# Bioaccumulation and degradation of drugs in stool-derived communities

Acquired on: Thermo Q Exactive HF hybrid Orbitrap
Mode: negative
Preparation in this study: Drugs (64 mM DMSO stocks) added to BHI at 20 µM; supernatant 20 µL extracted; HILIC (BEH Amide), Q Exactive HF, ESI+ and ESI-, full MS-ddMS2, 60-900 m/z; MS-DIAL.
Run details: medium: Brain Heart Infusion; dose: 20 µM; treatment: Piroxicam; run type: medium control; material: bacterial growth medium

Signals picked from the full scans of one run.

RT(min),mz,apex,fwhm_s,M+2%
2.96,276.084,2.6e5,4,-
2.96,485.201,2.4e5,3,-
2.96,459.258,2.3e5,2,-
2.96,474.257,2.2e5,4,-
2.96,296.136,2.1e5,2,-
2.96,367.174,1.9e5,2,-
2.96,531.279,1.8e5,4,-
2.96,501.269,1.8e5,3,-
2.96,135.029,1.7e5,3,-
2.96,108.056,1.6e5,2,-
2.96,498.232,1.6e5,2,-
2.96,318.167,1.6e5,2,-
2.96,349.137,1.5e5,2,-
2.97,116.928,1.0e6,11,-
2.97,406.220,7.9e5,2,-
2.97,388.147,6.7e5,2,-
2.97,337.125,6.3e5,3,-
2.97,189.051,5.7e5,3,-
2.97,460.224,5.6e5,2,-
2.97,162.040,5.5e5,3,-
2.97,492.294,5.1e5,2,-
2.97,245.089,4.7e5,2,-
2.97,347.121,4.5e5,4,-
2.97,460.242,3.5e5,3,-
2.97,382.174,3.5e5,2,-
2.97,317.183,3.0e5,3,-
2.97,395.131,2.8e5,3,-
2.97,248.089,2.7e5,3,-
2.97,444.174,2.5e5,2,-
2.97,391.148,2.3e5,3,-
2.97,419.142,1.5e5,3,-
2.97,403.147,1.4e5,3,-
2.98,283.105,1.5e6,2,-
2.98,497.103,4.9e5,2,-
2.98,365.121,3.7e5,3,-
2.98,357.104,2.7e5,2,-
2.98,318.095,2.3e5,3,-
2.98,306.094,2.3e5,2,-
2.98,814.795,2.2e5,2,-
2.98,390.116,1.9e5,2,-
2.98,479.200,1.9e5,2,-
2.98,314.055,1.8e5,2,-
2.98,377.132,1.6e5,3,-
2.98,518.174,1.4e5,2,-
2.99,282.121,1.3e6,3,-
2.99,491.164,1.2e6,3,-
2.99,348.105,9.1e5,3,-
2.99,519.158,4.1e5,2,-
2.99,462.185,3.4e5,4,-
2.99,242.078,3.2e5,2,-
2.99,316.115,3.0e5,4,-
2.99,417.103,1.8e5,2,-
2.99,312.132,1.7e5,3,-
2.99,282.065,1.6e5,2,-
2.99,294.083,1.2e6,4,-
2.99,245.126,8.2e5,3,-
2.99,274.152,6.8e5,2,-
2.99,229.047,4.0e5,2,-
2.99,532.238,3.1e5,3,-
2.99,540.172,1.8e5,2,-
2.99,520.750,1.8e5,2,-
3.00,201.051,5.8e5,3,-
3.00,345.178,4.8e5,3,-
3.00,317.147,4.5e5,3,-
3.00,87.008,3.7e5,7,-
3.00,217.119,3.5e5,5,-
3.00,224.068,3.3e5,3,-
3.00,404.143,3.2e5,3,-
3.00,490.179,2.2e5,4,-
3.00,681.179,2.0e5,2,-
3.00,704.238,1.7e5,2,-
3.01,230.126,7.8e5,2,-
3.01,374.132,3.7e5,3,-
3.01,191.011,2.9e5,3,-
3.01,191.009,2.8e5,16,-
3.01,304.526,2.5e5,2,-
3.01,660.809,2.3e5,4,-
3.01,336.042,2.2e5,2,-
3.01,414.284,1.7e5,3,-
3.01,610.060,1.6e5,2,-
3.01,487.252,1.3e5,4,-
3.01,302.147,8.1e5,2,10
3.01,190.970,7.6e5,3,-
3.01,335.158,7.5e5,3,-
3.01,269.089,7.0e5,3,-
3.01,268.105,4.4e5,3,-
3.01,144.923,3.3e5,10,-
3.01,521.739,3.2e5,3,-
3.01,652.343,2.9e5,2,-
3.01,303.167,2.7e5,3,-
3.01,161.093,2.6e5,3,-
3.01,361.045,2.3e5,2,-
3.01,359.169,2.2e5,2,-
3.01,487.211,1.9e5,3,-
3.01,386.278,1.7e5,4,-
3.01,228.063,1.7e5,2,-
3.01,473.092,1.6e5,3,-
3.01,340.126,1.3e5,3,-
3.02,324.529,5.4e5,3,-
3.02,273.157,4.8e5,3,-
3.02,203.103,3.3e5,3,-
3.02,569.684,1.9e5,3,-
3.02,513.124,1.7e5,3,-
3.02,128.959,1.5e5,3,-
3.03,301.163,6.6e5,2,-
3.03,260.137,5.4e5,3,-
3.03,395.241,4.3e5,2,-
3.03,589.280,3.1e5,3,-
3.03,287.148,2.0e5,3,-
3.03,616.296,1.6e5,3,-
3.03,620.217,1.4e5,2,-
3.03,403.183,1.3e5,2,-
3.04,260.125,1.5e6,3,-
3.04,259.141,7.5e5,3,-
3.04,333.060,7.3e5,2,-
3.04,288.132,4.1e5,3,-
3.04,184.001,2.7e5,3,-
3.04,405.127,1.8e5,5,-
3.04,242.115,1.3e5,2,-
3.04,289.152,1.3e5,2,-
3.04,402.200,8.1e5,2,-
3.04,190.972,6.6e5,11,-
3.04,621.201,6.2e5,2,-
3.04,515.320,4.7e5,2,-
3.04,361.173,3.4e5,2,-
3.04,360.189,2.3e5,2,-
3.05,307.151,1.3e6,4,-
3.05,549.181,5.2e5,2,-
3.05,388.184,2.6e5,2,-
3.05,389.168,2.5e5,2,-
3.05,564.180,2.2e5,2,-
3.05,606.075,1.9e5,2,-
3.06,578.689,5.1e5,3,-
3.06,347.157,5.0e5,2,-
3.06,191.029,3.5e5,15,-
3.06,324.037,3.5e5,2,-
3.06,492.159,2.2e5,2,-
3.06,375.152,2.2e5,3,-
3.06,458.078,1.7e5,2,-
3.06,338.067,1.5e5,2,-
3.06,191.032,1.4e5,4,-
3.06,191.070,4.9e5,5,-
3.06,344.040,3.5e5,2,-
3.07,113.936,7.7e5,2,-
3.07,195.859,2.3e5,2,-
3.08,210.904,1.1e6,2,-
3.08,196.923,9.9e5,2,-
3.08,79.956,2.1e5,2,-
3.08,164.934,1.3e5,2,-
3.08,158.978,1.0e6,4,15
3.08,288.987,3.8e5,2,-
3.08,97.959,2.9e5,2,-
3.08,216.909,2.7e5,3,-
3.08,196.885,2.6e5,3,-
3.09,282.157,6.0e5,4,-
3.09,259.023,5.4e5,3,-
3.09,191.027,5.2e5,5,-
3.09,421.076,4.6e5,3,-
3.09,356.990,2.8e5,2,-
3.10,350.103,5.6e5,2,-
3.10,301.200,3.5e5,3,-
3.10,618.672,2.7e5,3,-
3.10,458.031,1.5e5,2,-
3.11,273.193,4.1e5,3,-
3.11,96.969,1.4e6,4,-
3.11,457.538,2.5e5,3,-
3.11,61.987,2.5e5,4,-
3.11,530.295,1.9e5,2,-
3.12,477.541,2.3e5,3,-
3.13,146.938,5.6e5,3,-
3.13,457.047,1.5e5,2,-
3.14,477.050,2.8e5,2,-
3.14,104.034,2.6e5,1,-
3.15,497.053,2.2e5,2,-
3.16,61.987,2.8e5,2,-
3.16,88.039,3.1e5,4,-
3.16,496.561,1.3e5,2,-
3.17,111.008,1.3e6,2,-
3.17,146.938,7.3e5,3,-
3.17,191.066,6.6e5,2,-
3.17,190.969,5.2e5,6,-
3.18,87.008,3.4e5,4,-
3.19,96.959,5.4e5,2,-
3.19,61.987,3.6e5,2,-
3.19,191.006,1.5e5,7,-
3.20,148.043,3.2e5,2,-
3.20,191.010,2.4e5,6,-
3.20,102.948,1.7e5,27,-
3.20,116.928,9.4e5,2,-
3.20,68.995,7.5e5,3,-
3.20,89.024,5.5e5,2,-
3.20,87.008,3.2e5,2,-
3.22,116.928,1.0e6,1,-
3.22,118.050,5.3e5,3,-
3.22,187.941,2.7e5,21,-
3.23,89.024,5.4e5,2,-
3.24,96.969,1.5e6,3,-
3.24,87.008,2.7e5,15,-
3.25,88.040,2.9e5,9,-
3.25,293.049,1.4e5,17,-
